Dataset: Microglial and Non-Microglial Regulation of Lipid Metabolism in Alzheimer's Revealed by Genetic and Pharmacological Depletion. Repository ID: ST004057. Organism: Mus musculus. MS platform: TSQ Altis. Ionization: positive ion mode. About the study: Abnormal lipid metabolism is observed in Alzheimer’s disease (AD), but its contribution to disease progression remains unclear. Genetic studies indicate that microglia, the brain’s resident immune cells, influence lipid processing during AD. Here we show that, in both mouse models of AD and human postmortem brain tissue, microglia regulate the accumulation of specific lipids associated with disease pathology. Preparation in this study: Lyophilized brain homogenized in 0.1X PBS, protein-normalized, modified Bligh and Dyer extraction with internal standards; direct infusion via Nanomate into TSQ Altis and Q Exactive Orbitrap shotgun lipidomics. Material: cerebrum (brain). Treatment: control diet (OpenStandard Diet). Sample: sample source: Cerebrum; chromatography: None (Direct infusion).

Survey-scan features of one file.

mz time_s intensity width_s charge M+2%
540.6 4 6.6e4 6 - -
555.4 5 7.1e4 11 - -
456.6 5 2.0e4 8 - -
512.3 6 8.0e4 8 - -
514.3 7 5.2e4 8 - -
516.4 8 1.0e5 9 - -
526.0 8 6.5e4 3 - -
510.3 8 6.3e4 9 - -
435.7 8 4.8e4 6 - -
435.2 9 1.3e5 5 - -
586.4 10 7.9e4 6 - -
582.3 10 6.9e4 5 - -
593.4 10 6.3e4 6 - -
460.3 10 5.7e4 9 - -
557.6 10 2.5e4 3 - -
350.3 10 7.4e5 4 - -
279.1 10 5.4e5 5 - -
351.2 10 3.5e5 3 - -
353.2 10 2.6e5 4 - -
418.3 10 5.9e4 5 - -
540.2 10 5.0e4 8 - -
522.9 10 4.9e4 8 - -
440.6 10 2.7e4 9 - -
359.2 11 1.9e5 4 - -
360.2 11 1.1e5 4 - -
465.9 11 4.6e4 5 - -
486.5 11 2.8e4 5 - -
484.5 12 3.3e4 5 - -
374.2 14 5.2e4 4 - -
502.9 14 3.5e4 6 - -
572.9 14 2.5e4 7 - -
338.1 15 1.4e6 6 - -
303.1 15 7.8e5 3 - -
421.3 15 5.1e5 6 - -
345.2 15 4.1e5 6 1 -
419.3 15 3.8e5 5 1 -
541.2 15 2.5e5 10 - -
347.2 15 2.3e5 6 - -
423.3 15 2.1e5 3 - -
306.1 15 1.7e5 3 - -
